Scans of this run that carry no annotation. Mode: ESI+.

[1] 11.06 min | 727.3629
(158.9628, 60), (172.1075, 58),
(226.9485, 100), (252.8749, 54),
(292.2043, 53), (311.2190, 53),
(311.2768, 57), (311.9301, 72),
(345.8705, 70), (357.8958, 64),
(385.1864, 53), (399.1103, 59),
(430.9160, 53), (475.3574, 63),
(506.7417, 60), (527.2849, 57),
(725.4409, 92), (725.8327, 69)

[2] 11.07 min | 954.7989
(117.0676, 10), (153.0256, 10),
(156.9840, 11), (162.9454, 12),
(164.1541, 11), (226.9511, 17),
(360.1993, 11), (362.9222, 12),
(441.2946, 10), (455.2677, 10),
(455.3124, 11), (522.5076, 10),
(522.5942, 100), (523.5997, 47),
(524.6107, 12), (546.9092, 11),
(719.8656, 10), (951.5761, 11)

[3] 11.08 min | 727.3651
(160.0948, 39), (226.9511, 44),
(252.8714, 100), (265.9588, 33),
(292.1824, 34), (301.1335, 39),
(309.2461, 35), (313.1539, 44),
(420.8943, 32), (430.9153, 47),
(663.4513, 34), (685.4377, 39),
(686.4464, 46), (687.4221, 35),
(724.0131, 37), (724.4951, 44),
(725.4393, 56), (725.5234, 31)

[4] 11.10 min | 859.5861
(132.9836, 11), (199.1396, 13),
(226.9496, 30), (265.9616, 15),
(270.9844, 15), (294.9364, 16),
(370.0131, 11), (438.4988, 54),
(441.2938, 100), (442.2987, 25),
(443.3128, 11), (456.3195, 14),
(477.7736, 11), (486.3270, 13),
(533.3729, 14), (573.4929, 14),
(575.4929, 12), (583.8842, 12)

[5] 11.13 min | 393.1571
(134.0947, 87), (149.0225, 66),
(158.9681, 100), (172.1174, 72),
(262.1079, 74), (268.9586, 72),
(349.2748, 91), (359.1381, 85),
(373.1942, 81)

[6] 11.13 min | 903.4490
(158.9629, 20), (217.0758, 10),
(226.9490, 100), (269.9645, 11),
(333.9480, 11), (362.9180, 12),
(363.9314, 12), (391.2068, 10),
(455.3151, 11), (469.0867, 10),
(575.2608, 11), (607.2516, 13),
(623.2892, 13), (634.8750, 20),
(770.8472, 17), (770.8887, 13),
(901.5643, 10), (901.6725, 19)

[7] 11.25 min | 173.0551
(75.0565, 65), (119.0844, 67),
(139.9837, 100), (158.1098, 73),
(160.1111, 100), (171.0930, 87)

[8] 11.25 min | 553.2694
(141.9574, 10), (166.0863, 11),
(198.0719, 10), (226.9459, 15),
(254.2834, 12), (341.3733, 11),
(362.9297, 11), (382.9663, 11),
(441.2123, 24), (442.2218, 10),
(465.2497, 10), (497.2747, 100),
(498.2815, 66), (550.4580, 11),
(550.6241, 47), (551.3533, 83),
(551.4994, 12), (551.6280, 41)

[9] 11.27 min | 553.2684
(150.1229, 8), (226.9527, 10),
(258.2159, 8), (282.3155, 9),
(282.9461, 8), (351.2085, 8),
(385.1514, 7), (441.2142, 11),
(465.2178, 8), (497.2778, 100),
(498.2802, 56), (499.2923, 8),
(515.2946, 13), (550.6268, 17),
(551.0325, 8), (551.3519, 57),
(551.4938, 13), (551.6271, 13)

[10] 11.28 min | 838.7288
(158.9638, 19), (201.0973, 11),
(226.9505, 100), (229.1596, 12),
(267.1417, 12), (362.9304, 20),
(379.9290, 11), (424.5086, 13),
(430.9172, 35), (432.3499, 10),
(498.8947, 16), (531.2538, 11),
(541.8401, 12), (566.8898, 20),
(567.8971, 15), (634.8869, 29),
(702.8560, 18), (771.4722, 17)

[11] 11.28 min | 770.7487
(158.9583, 9), (158.9773, 9),
(200.9449, 8), (226.9499, 100),
(265.9596, 13), (294.9366, 9),
(307.1589, 8), (362.9353, 19),
(430.9568, 8), (498.8990, 29),
(498.9323, 15), (566.8824, 15),
(567.8823, 8), (596.5474, 8),
(599.5204, 9), (634.8764, 24),
(702.8617, 10), (737.7390, 14)

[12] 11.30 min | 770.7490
(158.9666, 23), (226.9504, 100),
(241.1748, 13), (247.2129, 12),
(265.9647, 20), (294.9409, 34),
(362.9278, 33), (430.9164, 17),
(434.8947, 12), (498.9018, 44),
(499.9177, 15), (566.8906, 30),
(567.9008, 13), (634.8768, 30),
(766.5346, 13), (767.7254, 14),
(768.5134, 13), (768.6050, 23)

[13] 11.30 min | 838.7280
(226.8647, 11), (226.9530, 100),
(227.0775, 11), (241.1841, 12),
(293.2160, 12), (294.9447, 26),
(360.2153, 14), (362.9280, 41),
(430.9185, 27), (447.9010, 12),
(470.3354, 15), (498.8994, 17),
(524.5985, 11), (566.9001, 34),
(634.8653, 13), (702.8648, 39),
(771.4860, 16), (809.7482, 11)

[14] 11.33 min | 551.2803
(108.0807, 63), (130.1572, 55),
(158.9639, 52), (188.1014, 54),
(213.1113, 58), (225.1777, 54),
(270.9804, 54), (282.3179, 70),
(405.0161, 52), (442.3080, 72),
(481.2665, 84), (482.2622, 65),
(483.2824, 53), (497.2928, 52),
(503.4162, 53), (508.5410, 100),
(522.2953, 66), (549.3093, 56)

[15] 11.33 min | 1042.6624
(226.9497, 100), (270.9925, 11),
(294.9302, 17), (362.9249, 27),
(430.9187, 16), (458.3564, 11),
(464.9014, 12), (522.6046, 12),
(566.8866, 10), (607.2636, 11),
(624.4166, 11), (634.8808, 12),
(691.4567, 14), (812.8090, 11),
(838.8276, 13), (840.8597, 12),
(906.8279, 15), (949.2256, 11)

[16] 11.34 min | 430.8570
(141.1652, 9), (150.0281, 7),
(158.9638, 13), (188.0604, 9),
(226.9513, 100), (239.1551, 8),
(252.8792, 8), (294.9466, 7),
(297.1678, 8), (311.2951, 7),
(327.2029, 12), (363.9294, 9),
(371.2349, 8), (415.2470, 15),
(428.2440, 9), (429.1710, 8),
(429.2752, 18), (429.3192, 24)

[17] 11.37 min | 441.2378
(135.0046, 7), (155.0632, 5),
(197.1992, 7), (199.1750, 6),
(265.9596, 6), (301.1355, 6),
(304.0358, 7), (304.2683, 7),
(325.3123, 7), (332.2500, 7),
(371.1619, 9), (376.2579, 6),
(394.8770, 8), (403.6553, 8),
(407.2129, 8), (438.2465, 17),
(438.5025, 100), (439.5059, 66)

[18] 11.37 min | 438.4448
(105.0714, 64), (158.9574, 71),
(165.1296, 67), (167.1068, 71),
(172.1182, 76), (187.2235, 64),
(212.0319, 76), (217.0767, 64),
(242.2823, 76), (270.3254, 64),
(288.9758, 81), (323.1233, 74),
(329.2105, 69), (371.1625, 90),
(374.8813, 72), (435.2285, 76),
(435.2970, 100), (436.2266, 67)

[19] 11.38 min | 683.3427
(141.0469, 30), (158.9627, 32),
(197.1220, 34), (226.9508, 100),
(244.0911, 30), (319.1868, 34),
(320.8676, 30), (333.9604, 33),
(357.1515, 37), (362.9336, 34),
(415.1124, 30), (430.9078, 35),
(520.5909, 34), (547.1429, 32),
(550.9846, 34), (651.3853, 31),
(663.4659, 32), (681.3771, 43)

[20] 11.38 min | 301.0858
(102.0544, 100), (162.9939, 60),
(180.0464, 67), (232.9829, 62),
(238.1315, 65), (256.9293, 60),
(289.0502, 65), (299.1211, 81),
(299.1603, 60), (299.1947, 74),
(301.0901, 48)

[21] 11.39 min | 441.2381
(133.0811, 6), (140.1409, 5),
(168.1113, 6), (227.2032, 5),
(311.0807, 8), (315.1612, 9),
(325.3157, 6), (352.8102, 5),
(367.2387, 6), (376.2461, 7),
(377.0841, 7), (381.3073, 7),
(437.8120, 6), (438.2383, 11),
(438.5028, 100), (439.2428, 10),
(439.3585, 6), (439.5046, 31)

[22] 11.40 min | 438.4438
(127.1118, 54), (149.0182, 61),
(165.0119, 62), (211.1230, 62),
(214.2478, 66), (232.8917, 65),
(242.2751, 58), (245.1085, 50),
(253.8766, 50), (271.3174, 61),
(315.1718, 61), (367.1434, 72),
(368.9451, 53), (369.3121, 53),
(393.2061, 58), (401.2083, 54),
(435.2927, 100), (436.5265, 69)

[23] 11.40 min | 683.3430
(161.1372, 64), (226.9492, 79),
(258.1074, 58), (271.1536, 58),
(283.2621, 61), (311.2947, 100),
(325.0789, 64), (346.2114, 58),
(431.2794, 66), (439.1952, 58),
(524.6115, 60), (619.4982, 60),
(619.5873, 61), (628.5491, 57),
(663.4656, 71), (680.3926, 58),
(681.4055, 77), (681.5121, 86)

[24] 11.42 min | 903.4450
(226.9516, 73), (430.9119, 20),
(469.3301, 29), (487.2450, 17),
(515.2435, 43), (520.2508, 18),
(547.2668, 15), (548.2752, 19),
(575.2655, 65), (576.2666, 22),
(634.8769, 33), (661.2986, 100),
(662.3013, 26), (663.3015, 21),
(702.8507, 17), (770.8475, 14),
(900.5961, 15), (901.5643, 34)

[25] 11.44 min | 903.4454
(226.9498, 23), (362.9263, 13),
(430.9208, 11), (455.3046, 9),
(515.2460, 21), (516.2454, 11),
(520.2563, 9), (547.2648, 9),
(549.2721, 9), (575.2644, 44),
(576.2642, 21), (634.8753, 13),
(661.3019, 100), (662.3048, 14),
(663.3077, 10), (702.8552, 13),
(770.8555, 15), (901.6091, 10)

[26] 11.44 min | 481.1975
(150.0251, 33), (205.0807, 26),
(209.0316, 37), (248.1262, 28),
(254.3167, 33), (313.1431, 27),
(315.1144, 31), (331.1871, 35),
(360.1837, 32), (377.2453, 26),
(395.1208, 24), (411.2244, 24),
(414.2075, 26), (441.2957, 100),
(442.3049, 44), (443.2982, 25),
(478.3057, 29), (479.2508, 27)

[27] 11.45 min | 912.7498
(158.9649, 16), (226.9505, 20),
(362.9214, 17), (447.9016, 15),
(460.4739, 13), (469.3264, 16),
(494.5641, 100), (495.5668, 40),
(503.2332, 14), (537.2474, 31),
(813.5429, 14), (845.6588, 15),
(899.5316, 34), (909.5539, 34),
(909.6418, 15), (909.6970, 14),
(910.5507, 15), (910.6479, 12)

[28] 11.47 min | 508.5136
(243.9539, 56), (256.2971, 64),
(262.2528, 100), (270.3141, 74),
(280.3114, 58), (299.1562, 47),
(305.2090, 52), (408.7916, 46),
(437.2268, 73), (442.2982, 60),
(465.3849, 44), (469.3302, 46),
(470.3287, 50), (471.1328, 74),
(474.3210, 45), (475.8086, 46),
(490.4648, 64), (506.3109, 58)

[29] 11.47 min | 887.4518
(226.9517, 74), (325.0605, 32),
(362.9228, 36), (430.9125, 60),
(549.2486, 46), (575.2779, 37),
(583.8777, 32), (606.2836, 40),
(607.2885, 100), (608.2953, 67),
(609.2776, 92), (610.2762, 43),
(815.5032, 31), (827.5605, 47),
(828.5494, 59), (829.5469, 32),
(885.5843, 48), (885.7082, 50)

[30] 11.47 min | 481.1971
(132.9914, 19), (155.1482, 22),
(188.1063, 16), (209.0319, 15),
(242.2879, 16), (274.1462, 15),
(312.0777, 16), (345.1160, 15),
(346.0074, 15), (421.4434, 21),
(440.1709, 18), (441.2984, 100),
(442.2968, 36), (442.8466, 19),
(478.3466, 22), (478.7687, 17),
(479.3611, 15), (479.4312, 16)

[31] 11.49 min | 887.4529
(158.9627, 48), (226.9480, 41),
(441.2935, 51), (442.3015, 31),
(494.5685, 57), (531.2388, 31),
(547.2601, 81), (549.2427, 30),
(575.2655, 47), (576.2819, 34),
(607.2842, 88), (608.2537, 46),
(608.2880, 31), (609.2675, 100),
(610.2714, 61), (827.5438, 45),
(885.5846, 93), (885.7116, 52)

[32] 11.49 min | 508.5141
(228.2354, 37), (256.2623, 34),
(256.3022, 54), (262.0952, 34),
(262.2531, 34), (283.2936, 33),
(284.3216, 36), (371.1620, 47),
(374.2138, 43), (374.9262, 34),
(375.8128, 33), (433.2762, 36),
(437.2433, 46), (442.3122, 40),
(469.3224, 100), (471.1061, 40),
(506.3099, 37), (506.5498, 54)

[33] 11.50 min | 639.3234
(135.0042, 53), (164.0289, 41),
(226.9492, 100), (256.2336, 52),
(283.2650, 45), (299.0044, 46),
(303.1403, 42), (327.1692, 42),
(373.2368, 45), (392.1916, 43),
(402.3837, 49), (441.2980, 57),
(508.5524, 49), (569.2948, 57),
(569.3326, 73), (575.3694, 43),
(637.3953, 89), (637.5282, 44)

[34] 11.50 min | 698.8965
(107.9685, 11), (150.1274, 11),
(158.9651, 9), (226.9481, 100),
(281.1310, 11), (294.9521, 10),
(311.2861, 13), (312.2962, 13),
(362.9258, 30), (385.1779, 9),
(430.9152, 50), (469.3457, 9),
(471.3566, 10), (566.8870, 24),
(634.8777, 27), (675.0864, 9),
(685.5018, 10), (696.6447, 24)

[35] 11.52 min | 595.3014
(109.1000, 28), (158.9648, 31),
(184.8857, 22), (226.9549, 46),
(229.1225, 28), (252.8807, 26),
(259.1203, 21), (283.3164, 30),
(294.9330, 21), (328.2021, 25),
(362.9259, 39), (389.8497, 24),
(459.8923, 21), (525.2906, 100),
(526.2805, 33), (527.3010, 23),
(593.1915, 22), (593.3645, 40)

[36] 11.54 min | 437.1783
(79.1020, 79), (122.0976, 59),
(184.8897, 100), (193.0169, 70),
(211.0530, 79), (252.8752, 61),
(280.7675, 61), (301.1758, 56),
(304.9618, 57), (325.1928, 57),
(363.1616, 77), (371.1579, 61),
(372.1690, 61), (390.2239, 56),
(419.2399, 60), (434.2044, 77),
(435.2333, 57), (435.2953, 64)

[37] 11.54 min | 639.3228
(158.9629, 64), (226.9507, 89),
(265.9554, 66), (270.1839, 56),
(283.2626, 100), (284.1315, 64),
(300.9618, 55), (310.3082, 56),
(311.2894, 80), (353.0036, 56),
(362.9318, 56), (375.2028, 55),
(511.4502, 56), (520.5726, 94),
(569.3103, 82), (571.3198, 56),
(606.3590, 62), (637.4247, 55)

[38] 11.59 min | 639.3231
(92.8786, 46), (168.8923, 50),
(199.1031, 55), (226.9478, 67),
(265.9667, 55), (283.2612, 100),
(301.1705, 85), (311.2935, 50),
(368.9570, 45), (386.3048, 52),
(431.9202, 61), (436.9537, 46),
(464.5188, 51), (469.2997, 58),
(569.3127, 42), (571.0403, 51),
(573.8586, 42), (637.4645, 46)

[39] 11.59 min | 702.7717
(150.1240, 11), (158.9633, 28),
(197.9786, 10), (226.9503, 100),
(267.0971, 12), (271.0823, 16),
(362.9217, 32), (430.9087, 100),
(496.3243, 10), (498.9013, 22),
(521.3397, 14), (566.8810, 16),
(634.8685, 10), (663.4543, 10),
(698.5093, 10), (699.4797, 25),
(699.9857, 12), (700.4120, 18)

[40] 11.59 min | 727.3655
(226.9451, 46), (252.8813, 23),
(278.0651, 24), (305.1857, 24),
(353.9178, 28), (412.3240, 21),
(422.8954, 24), (453.4870, 22),
(501.3415, 26), (589.5054, 22),
(657.3742, 30), (672.7681, 22),
(685.4319, 100), (686.4387, 45),
(687.4459, 29), (697.1059, 22),
(723.4871, 21), (725.5795, 33)

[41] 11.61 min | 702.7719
(158.9638, 46), (226.9500, 100),
(245.0425, 10), (287.3098, 11),
(294.9451, 11), (333.9485, 12),
(362.9249, 36), (430.9112, 75),
(431.9107, 20), (432.9073, 12),
(475.2917, 12), (498.9020, 34),
(566.8829, 22), (663.4485, 14),
(698.9949, 39), (699.5714, 18),
(699.9915, 17), (700.5465, 11)

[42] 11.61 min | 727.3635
(136.1092, 31), (158.9644, 36),
(165.0601, 51), (168.0412, 32),
(226.9532, 49), (244.9833, 32),
(252.8760, 34), (257.1295, 32),
(369.2385, 31), (524.8224, 38),
(589.4722, 45), (590.3857, 38),
(592.8131, 41), (657.3567, 38),
(661.3950, 33), (685.4350, 100),
(686.4372, 84), (687.4376, 73)

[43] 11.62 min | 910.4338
(226.9521, 100), (331.9770, 12),
(362.9268, 71), (430.9079, 21),
(494.5636, 94), (495.5707, 46),
(496.5703, 12), (555.2552, 12),
(582.2244, 13), (602.2946, 12),
(631.2501, 20), (663.3143, 18),
(843.5065, 13), (905.5903, 15),
(906.5613, 22), (906.8421, 13),
(907.5917, 18), (908.5827, 13)

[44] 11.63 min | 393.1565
(90.9738, 40), (158.9612, 38),
(226.9486, 54), (238.1561, 26),
(238.9121, 39), (275.1856, 27),
(293.1682, 40), (326.8862, 33),
(349.2207, 26), (351.1644, 32),
(366.7436, 27), (377.2429, 33),
(391.1024, 29), (391.1581, 42),
(391.1978, 100), (391.2408, 19),
(391.2713, 32)

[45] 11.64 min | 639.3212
(226.9515, 96), (265.9666, 62),
(284.0890, 37), (284.2768, 51),
(295.9650, 38), (296.9345, 37),
(312.2977, 37), (318.2208, 38),
(369.0678, 50), (377.2119, 39),
(485.2831, 43), (505.1316, 40),
(569.3149, 100), (570.4330, 41),
(573.4594, 40), (574.5157, 46),
(637.5508, 40), (637.6587, 38)

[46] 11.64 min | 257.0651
(189.0904, 68), (190.9088, 81),
(215.0354, 77), (239.1243, 74),
(255.1297, 45), (255.1592, 100),
(255.1822, 74)

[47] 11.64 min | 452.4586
(127.1466, 65), (181.9363, 55),
(182.8956, 94), (278.1741, 58),
(385.1755, 60), (394.2251, 71),
(413.2701, 54), (419.2619, 100),
(435.2308, 69), (449.2844, 58),
(450.1209, 68), (450.2391, 54),
(452.4650, 52)

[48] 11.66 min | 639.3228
(169.0956, 44), (226.9510, 100),
(249.1779, 41), (269.9656, 40),
(270.1389, 43), (283.2651, 90),
(301.1906, 44), (320.8596, 43),
(345.1386, 53), (362.9324, 78),
(480.3162, 41), (555.2192, 42),
(574.5221, 55), (593.6054, 44),
(636.4045, 62), (636.5125, 70),
(637.3521, 64), (637.5320, 49)

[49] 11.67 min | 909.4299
(226.9517, 50), (362.9314, 28),
(430.9106, 15), (494.5638, 100),
(495.5740, 23), (577.2737, 35),
(631.2643, 16), (634.8835, 25),
(661.3008, 19), (662.3010, 23),
(663.3087, 21), (702.8674, 23),
(770.8412, 16), (838.8435, 15),
(904.5681, 17), (905.5726, 60),
(906.5776, 24), (907.5742, 17)

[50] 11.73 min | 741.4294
(118.1248, 35), (226.9520, 78),
(265.9647, 92), (294.9347, 34),
(324.2681, 35), (404.9105, 50),
(430.9132, 58), (438.9818, 36),
(469.9246, 100), (496.9177, 48),
(537.9164, 48), (540.8869, 36),
(604.9347, 42), (605.8898, 44),
(655.4885, 91), (656.4937, 36),
(739.5135, 34), (739.5857, 37)

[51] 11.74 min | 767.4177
(158.9628, 16), (216.9307, 9),
(226.9511, 100), (294.9381, 10),
(359.8706, 10), (362.9278, 14),
(430.9096, 20), (498.9002, 21),
(515.2484, 12), (515.2858, 10),
(516.2422, 9), (533.2536, 10),
(566.8978, 19), (598.2537, 9),
(634.8781, 9), (764.5961, 10),
(765.5275, 13), (765.5931, 9)

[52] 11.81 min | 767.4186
(155.0745, 18), (158.9624, 36),
(226.9497, 100), (362.9232, 26),
(401.2754, 39), (430.9139, 50),
(463.2967, 36), (464.2988, 32),
(498.8977, 64), (516.2331, 23),
(543.2659, 90), (544.2762, 28),
(566.8848, 39), (634.8706, 40),
(655.3871, 87), (656.3969, 49),
(729.3929, 19), (765.4844, 19)

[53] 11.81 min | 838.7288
(158.9647, 21), (226.9485, 100),
(265.9572, 19), (273.1411, 11),
(292.9584, 17), (294.9358, 16),
(355.1644, 12), (362.9248, 37),
(430.9103, 35), (480.9632, 11),
(496.9378, 11), (498.9012, 12),
(566.8865, 54), (634.8693, 19),
(702.8586, 31), (770.8568, 11),
(771.8430, 12), (835.6276, 12)

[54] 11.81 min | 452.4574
(158.9689, 78), (214.9639, 68),
(268.2927, 76), (305.2806, 100),
(317.2007, 63), (319.2522, 59),
(371.1628, 64), (385.1720, 75),
(386.9907, 66), (401.2377, 68),
(422.2546, 81), (426.3244, 64),
(449.1902, 70), (449.3203, 98),
(450.1979, 73)

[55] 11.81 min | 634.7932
(95.0448, 9), (133.0848, 9),
(158.9633, 32), (226.2551, 8),
(226.9502, 100), (235.1260, 12),
(293.9946, 10), (296.3362, 9),
(362.9234, 42), (365.1044, 8),
(430.9107, 38), (431.9140, 14),
(469.9307, 10), (489.2853, 8),
(498.8976, 24), (569.3218, 20),
(570.3078, 9), (590.4449, 8)

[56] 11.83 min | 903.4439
(226.9506, 30), (430.9085, 23),
(515.2466, 11), (531.2402, 17),
(559.2371, 11), (575.2604, 18),
(591.2586, 31), (592.2626, 14),
(661.2967, 16), (662.3008, 16),
(702.8626, 18), (770.8456, 12),
(823.5162, 12), (824.5196, 10),
(851.5016, 13), (883.5345, 34),
(884.5357, 10), (901.5452, 100)

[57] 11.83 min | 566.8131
(158.9617, 54), (226.9498, 100),
(258.1414, 9), (265.9615, 11),
(283.3183, 9), (294.9380, 22),
(296.9364, 9), (362.9251, 76),
(363.9426, 9), (364.0699, 9),
(364.9301, 9), (430.9110, 39),
(431.9130, 9), (520.5884, 11),
(522.5568, 19), (523.5571, 14),
(547.5278, 12), (564.6048, 17)

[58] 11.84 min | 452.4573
(73.9026, 67), (109.1022, 76),
(173.0741, 78), (176.9566, 70),
(184.8883, 81), (203.0963, 67),
(216.9115, 69), (261.1487, 76),
(271.3228, 70), (283.0120, 72),
(359.6773, 94), (365.1240, 94),
(385.2339, 100), (414.2636, 74),
(435.2243, 76), (450.2705, 98),
(450.2983, 96), (450.7416, 89)

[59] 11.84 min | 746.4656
(226.9479, 34), (273.1481, 35),
(301.1754, 52), (326.1726, 34),
(339.9632, 38), (362.9449, 35),
(430.9036, 56), (477.8579, 36),
(494.5685, 50), (551.8557, 43),
(567.2932, 35), (654.4479, 39),
(674.6719, 40), (742.5233, 94),
(744.4276, 36), (744.4745, 33),
(744.8315, 100), (746.4563, 34)

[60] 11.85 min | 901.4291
(226.9494, 41), (430.9091, 31),
(459.2160, 36), (498.8992, 41),
(520.2451, 32), (531.2342, 46),
(559.2353, 31), (575.2619, 30),
(591.2584, 100), (592.2598, 55),
(661.3009, 50), (662.3145, 31),
(823.5115, 33), (851.5103, 66),
(852.5122, 36), (883.5366, 76),
(884.5400, 73), (899.6024, 44)

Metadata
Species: Cyanobacteria
MS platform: maXis
Preparation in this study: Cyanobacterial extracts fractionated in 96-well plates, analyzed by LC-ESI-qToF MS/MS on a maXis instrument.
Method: LC-ESI-qToF MS/MS, maXis
Project: Cyanobacteria
